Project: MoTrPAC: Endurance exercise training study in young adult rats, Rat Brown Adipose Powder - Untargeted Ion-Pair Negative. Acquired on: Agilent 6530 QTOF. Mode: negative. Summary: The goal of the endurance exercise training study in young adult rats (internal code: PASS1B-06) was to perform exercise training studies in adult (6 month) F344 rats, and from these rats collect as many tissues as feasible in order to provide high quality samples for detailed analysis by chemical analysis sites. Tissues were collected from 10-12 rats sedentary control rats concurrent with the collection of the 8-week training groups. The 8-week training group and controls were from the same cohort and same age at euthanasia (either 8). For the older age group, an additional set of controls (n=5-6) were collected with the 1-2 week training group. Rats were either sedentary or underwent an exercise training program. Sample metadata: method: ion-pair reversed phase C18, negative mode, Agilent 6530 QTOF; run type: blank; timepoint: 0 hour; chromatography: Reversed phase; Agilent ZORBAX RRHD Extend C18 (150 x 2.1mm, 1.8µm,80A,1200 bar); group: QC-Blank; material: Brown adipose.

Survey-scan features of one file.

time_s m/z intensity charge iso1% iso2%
282 409.960 1.3e3 - - -
283 413.094 3.0e3 - - -
283 173.102 2.7e3 - - -
283 255.105 2.0e3 - - -
283 513.068 1.7e3 - - -
283 586.937 1.5e3 - - -
283 495.096 1.5e3 - - -
283 589.056 1.3e3 - - -
283 613.980 1.3e3 - - -
284 331.090 4.0e3 - - -
284 346.055 1.7e3 - - -
284 349.064 1.6e3 - - -
284 370.919 1.5e3 - - -
284 603.912 1.3e3 - - -
284 716.925 1.3e3 - - -
285 655.969 1.3e3 - - -
285 372.888 1.3e3 - - -
286 698.933 1.5e3 - - -
287 572.833 1.8e3 - - -
287 378.904 1.7e3 - - -
287 669.936 1.6e3 - - -
288 268.938 1.5e3 - - -
288 430.951 1.3e3 - - -
288 633.951 1.3e3 - - -
289 611.923 3.1e3 - - -
289 472.967 1.9e3 - - -
289 407.855 1.7e3 - - -
289 468.885 1.4e3 - - -
290 665.859 1.6e3 - - -
290 448.919 1.5e3 - - -
290 629.910 1.4e3 - - -
290 628.865 1.4e3 - - -
290 787.885 1.3e3 - - -
291 623.880 1.7e3 - - -
291 625.880 1.5e3 - - -
291 747.857 1.3e3 - - -
292 408.831 1.3e3 - - -
293 449.916 2.2e3 - - -
293 607.904 2.2e3 - - -
293 635.942 1.4e3 - - -
293 705.881 1.4e3 - - -
294 687.912 2.4e3 - - -
294 650.928 1.6e3 - - -
294 705.892 1.5e3 - - -
294 565.892 1.3e3 - - -
294 585.844 1.3e3 - - -
294 572.937 1.3e3 - - -
295 492.951 2.2e3 - - -
295 530.918 1.7e3 - - -
295 626.875 1.5e3 - - -
295 374.925 1.4e3 - - -
296 349.939 2.4e3 - - -
296 534.921 2.3e3 - - -
296 431.942 2.2e3 - - -
296 472.968 1.6e3 - - -
296 374.892 1.6e3 - - -
296 537.997 1.5e3 - - -
296 574.829 1.5e3 - - -
296 655.963 1.4e3 - - -
296 447.870 1.4e3 - - -
297 613.916 1.8e3 - - -
297 571.909 1.7e3 - - -
297 478.883 1.4e3 - - -
297 505.931 1.4e3 - - -
297 662.985 1.4e3 - - -
297 688.914 1.4e3 - - -
297 527.823 1.3e3 - - -
298 711.924 1.7e3 - - -
298 652.914 1.5e3 - - -
298 303.900 1.4e3 - - -
299 693.921 1.7e3 - - -
299 618.923 1.5e3 - - -
300 553.936 1.5e3 - - -
300 591.940 1.3e3 - - -
300 789.878 1.3e3 - - -
300 603.810 1.3e3 - - -
301 373.991 1.9e3 - - -
301 454.896 1.4e3 - - -
301 566.905 1.3e3 - - -
301 160.940 1.3e3 - - -
303 704.912 1.4e3 - - -
303 729.896 1.4e3 - - -
303 599.828 1.4e3 - - -
304 587.937 2.1e3 - - -
304 560.891 1.5e3 - - -
304 654.891 1.4e3 - - -
304 512.945 1.4e3 - - -
305 592.941 1.9e3 - - -
305 448.916 1.4e3 - - -
305 747.866 1.4e3 - - -
306 583.854 2.0e3 - - -
306 629.924 1.6e3 - - -
306 436.946 1.6e3 - - -
306 371.886 1.5e3 - - -
306 475.970 1.3e3 - - -
307 484.971 1.4e3 - - -
307 528.902 1.4e3 - - -
307 716.933 1.3e3 1 74 -
308 367.915 2.8e3 - - -
308 605.800 1.4e3 - - -
308 472.865 1.4e3 - - -
309 610.907 1.8e3 - - -
309 705.883 1.5e3 - - -
309 586.930 1.4e3 - - -
310 507.926 1.9e3 - - -
310 586.935 1.6e3 - - -
310 667.853 1.6e3 - - -
310 445.815 1.4e3 - - -
310 425.922 1.3e3 - - -
310 566.911 1.3e3 - - -
311 533.951 1.5e3 - - -
312 436.950 2.0e3 - - -
312 331.981 1.8e3 - - -
312 505.870 1.8e3 - - -
312 629.872 1.5e3 - - -
313 514.953 1.6e3 - - -
313 614.921 1.5e3 - - -
313 490.836 1.3e3 - - -
314 594.936 1.6e3 - - -
314 507.869 1.5e3 - - -
314 590.867 1.4e3 - - -
314 565.891 1.4e3 - - -
314 366.922 1.3e3 - - -
314 662.989 1.3e3 - - -
315 189.957 3.5e3 - - -
315 522.971 1.9e3 - - -
315 390.856 1.7e3 - - -
315 450.915 1.5e3 - - -
315 691.925 1.4e3 - - -
315 635.881 1.4e3 - - -
315 609.903 1.3e3 - - -
315 527.821 1.3e3 - - -
315 662.923 1.3e3 - - -
316 217.854 1.8e3 - - -
316 652.918 1.4e3 - - -
316 673.943 1.4e3 - - -
316 744.921 1.3e3 - - -
317 573.966 2.8e3 - - -
317 235.979 1.8e3 - - -
317 647.892 1.6e3 - - -
317 571.915 1.4e3 - - -
317 485.884 1.4e3 - - -
317 698.936 1.4e3 - - -
318 353.963 3.2e3 - - -
318 156.945 1.7e3 - - -
318 202.987 1.7e3 - - -
318 483.889 1.5e3 - - -
318 572.931 1.4e3 - - -
318 562.885 1.4e3 - - -
318 533.942 1.3e3 - - -
319 455.994 2.8e3 - - -
319 616.932 1.9e3 - - -
319 535.923 1.6e3 - - -
319 387.026 1.5e3 - - -
319 173.013 1.4e3 - - -
320 480.880 1.6e3 - - -
320 446.905 1.3e3 - - -
321 413.984 2.1e3 - - -
321 665.870 1.5e3 - - -
321 509.927 1.3e3 - - -
322 525.898 2.3e3 - - -
322 634.882 1.6e3 - - -
322 407.906 1.6e3 - - -
322 575.945 1.6e3 - - -
322 634.935 1.6e3 - - -
322 669.930 1.4e3 - - -
322 749.928 1.3e3 - - -
322 749.854 1.3e3 - - -
323 655.969 1.6e3 - - -
323 505.935 1.3e3 - - -
324 449.975 1.9e3 - - -
324 656.959 1.4e3 - - -
325 409.961 1.7e3 - - -
325 622.972 1.6e3 - - -
325 689.900 1.6e3 - - -
325 223.021 1.6e3 - - -
325 532.915 1.5e3 - - -
325 210.926 1.5e3 - - -
325 587.938 1.4e3 - - -
325 667.927 1.3e3 - - -
326 492.948 2.1e3 - - -
326 615.957 2.0e3 - - -
326 530.922 1.6e3 - - -
326 398.878 1.6e3 - - -
326 176.988 1.5e3 - - -
326 374.925 1.4e3 - - -
326 653.910 1.4e3 - - -
326 629.926 1.3e3 - - -
326 614.913 1.3e3 - - -
327 533.952 2.1e3 - - -
327 611.918 1.9e3 - - -
327 622.906 1.5e3 - - -
327 707.866 1.5e3 - - -
327 491.901 1.5e3 - - -
328 491.964 2.7e3 - - -
328 497.982 2.3e3 - - -
328 518.948 1.7e3 - - -
328 489.906 1.7e3 - - -
329 462.925 1.9e3 - - -
329 368.917 1.7e3 - - -
329 258.990 1.5e3 - - -
329 445.922 1.3e3 - - -
329 485.880 1.3e3 - - -
330 389.934 1.6e3 - - -
330 370.920 1.5e3 - - -
330 432.950 1.5e3 - - -
330 527.882 1.5e3 - - -
330 716.923 1.3e3 - - -
331 532.925 1.7e3 - - -
331 664.888 1.6e3 - - -
332 523.906 1.8e3 - - -
332 407.854 1.5e3 - - -
332 522.876 1.3e3 - - -
333 527.925 1.5e3 - - -
333 588.908 1.5e3 - - -
333 746.896 1.4e3 - - -
334 207.967 1.8e3 - - -
334 600.954 1.4e3 - - -
334 591.939 1.3e3 - - -
334 530.927 1.3e3 - - -
335 362.292 4.1e3 - - -
335 504.934 2.2e3 - - -
335 363.922 2.1e3 - - -
335 587.003 1.4e3 - - -
336 415.980 3.3e3 - - -
336 492.136 1.7e3 - - -
337 433.177 2.0e3 - - -
338 485.033 2.2e3 - - -
338 230.870 1.8e3 - - -
338 165.140 1.3e3 - - -
339 258.864 1.7e3 - - -
339 527.915 1.4e3 - - -
340 607.903 1.5e3 - - -
341 567.884 1.4e3 - - -
343 493.939 1.6e3 - - -
343 307.931 1.4e3 - - -
343 325.904 1.3e3 - - -
344 533.954 2.4e3 - - -
344 451.949 2.0e3 - - -
344 464.918 1.6e3 - - -
344 489.903 1.4e3 - - -
344 536.919 1.3e3 - - -
346 251.974 4.3e3 - - -
346 457.969 1.6e3 - - -
346 366.927 1.3e3 - - -
346 476.952 1.3e3 - - -
347 292.992 2.0e3 - - -
347 480.880 1.3e3 - - -
348 227.922 1.6e3 - - -
348 320.900 1.3e3 - - -
350 201.958 3.7e3 1 19 -
350 263.994 3.3e3 - - -
350 541.072 2.9e3 - - -
350 426.032 2.6e3 - - -
350 289.884 2.2e3 - - -
350 209.964 1.7e3 - - -
350 202.989 1.4e3 - - -
350 451.845 1.4e3 - - -
351 119.036 4.3e3 - - -
351 454.064 3.8e3 - - -
351 440.049 3.7e3 - - -
351 422.931 2.8e3 - - -
351 211.959 2.7e3 - - -
351 296.188 2.2e3 - - -
351 544.080 2.1e3 - - -
351 455.067 2.1e3 - - -
351 128.950 2.1e3 - - -
351 354.139 1.7e3 - - -
351 286.159 1.6e3 - - -
351 116.972 1.5e3 - - -
353 492.140 1.8e3 - - -
356 345.277 3.5e3 - - -
356 318.266 3.2e3 - - -
356 362.293 2.8e3 - - -
356 61.990 2.7e3 - - -
356 171.945 2.0e3 - - -
356 343.996 1.8e3 - - -
357 137.899 3.8e3 - - -
357 1062.018 3.8e3 - - -
357 121.928 2.5e3 - - -
357 147.901 1.5e3 - - -
358 490.157 4.3e3 1 40 -
358 500.105 3.5e3 1 48 30
358 580.172 2.6e3 - - -
358 514.122 2.0e3 - - -
358 966.001 2.0e3 - - -
358 217.855 1.7e3 - - -
359 486.089 4.1e3 1 36 -
359 96.971 2.2e3 - - -
359 166.892 1.7e3 - - -
359 198.932 1.5e3 - - -
359 136.892 1.4e3 - - -
360 158.891 3.2e3 - - -
360 326.979 2.9e3 - - -
360 127.002 2.2e3 - - -
360 373.012 2.1e3 - - -
360 554.882 1.8e3 - - -
361 358.964 3.0e3 - - -
361 490.986 2.8e3 - - -
361 426.952 2.7e3 - - -
361 202.988 2.6e3 - - -
361 402.969 2.4e3 - - -
361 366.996 2.1e3 - - -
361 496.930 1.5e3 - - -
361 608.961 1.3e3 - - -
361 602.919 1.3e3 - - -
361 282.959 1.3e3 - - -
362 484.971 2.8e3 - - -
362 560.937 2.0e3 - - -
362 506.976 1.9e3 - - -
362 438.969 1.8e3 - - -
362 458.923 1.7e3 - - -
362 544.930 1.6e3 - - -
362 160.890 1.6e3 - - -
362 599.961 1.4e3 - - -
362 417.983 1.4e3 - - -
362 360.965 1.3e3 - - -
362 578.900 1.3e3 - - -
363 458.968 3.5e3 - - -
363 162.890 3.3e3 - - -
363 161.890 3.2e3 - - -
363 442.969 3.1e3 - - -
363 536.914 3.1e3 - - -
363 618.922 2.8e3 - - -
363 534.926 2.6e3 1 34 -
363 494.932 2.5e3 - - -
363 277.182 2.4e3 - - -
363 378.908 2.4e3 - - -
363 624.948 2.2e3 - - -
363 460.917 2.1e3 - - -
363 452.926 1.7e3 - - -
363 526.958 1.7e3 - - -
363 634.908 1.6e3 - - -
363 399.985 1.5e3 - - -
363 194.961 1.5e3 - - -
363 336.970 1.4e3 - - -
363 564.955 1.3e3 - - -
363 435.957 1.3e3 - - -
364 582.959 4.1e3 - - -
364 558.943 3.0e3 - - -
364 429.017 2.6e3 - - -
364 616.932 2.4e3 - - -
364 376.924 2.2e3 - - -
364 566.972 1.8e3 - - -
364 420.893 1.7e3 - - -
364 425.002 1.5e3 - - -
364 588.979 1.5e3 - - -
364 456.925 1.4e3 - - -
364 532.925 1.3e3 - - -
364 724.938 1.3e3 - - -
365 237.973 1.4e3 - - -
366 94.925 1.7e3 - - -
366 322.251 1.4e3 - - -
367 101.061 2.2e3 - - -
367 212.926 2.1e3 - - -
367 188.883 1.6e3 - - -
367 321.231 1.5e3 - - -
368 164.839 1.7e3 - - -
369 192.959 3.6e3 - - -
369 316.950 2.6e3 - - -
369 92.928 2.1e3 - - -
369 356.966 1.5e3 - - -
369 274.962 1.3e3 - - -
370 398.953 3.8e3 - - -
370 210.930 2.7e3 - - -
370 438.966 1.9e3 - - -
370 498.927 1.4e3 - - -
371 116.972 2.8e3 - - -
371 494.929 2.7e3 - - -
371 424.996 2.0e3 - - -
371 320.890 1.8e3 - - -
371 416.932 1.8e3 - - -
371 496.883 1.6e3 - - -
371 175.962 1.6e3 - - -
371 452.922 1.5e3 - - -
371 598.857 1.5e3 - - -
372 534.919 3.3e3 - - -
372 640.944 3.2e3 - - -
372 300.010 2.4e3 - - -
372 412.930 2.3e3 - - -
372 173.014 2.3e3 - - -
372 634.922 2.2e3 - - -
372 512.930 2.0e3 - - -
372 722.947 1.9e3 - - -
372 456.936 1.9e3 - - -
372 161.890 1.7e3 - - -
372 267.935 1.5e3 - - -
372 254.965 1.5e3 - - -
372 314.873 1.4e3 - - -
372 490.914 1.4e3 - - -
373 464.989 4.3e3 - - -
373 318.976 3.9e3 - - -
373 511.018 3.5e3 - - -
373 442.971 3.2e3 - - -
373 296.901 2.8e3 - - -
373 352.948 2.6e3 - - -
373 378.907 2.2e3 - - -
373 624.943 2.2e3 - - -
373 542.939 1.9e3 - - -
373 552.903 1.9e3 - - -
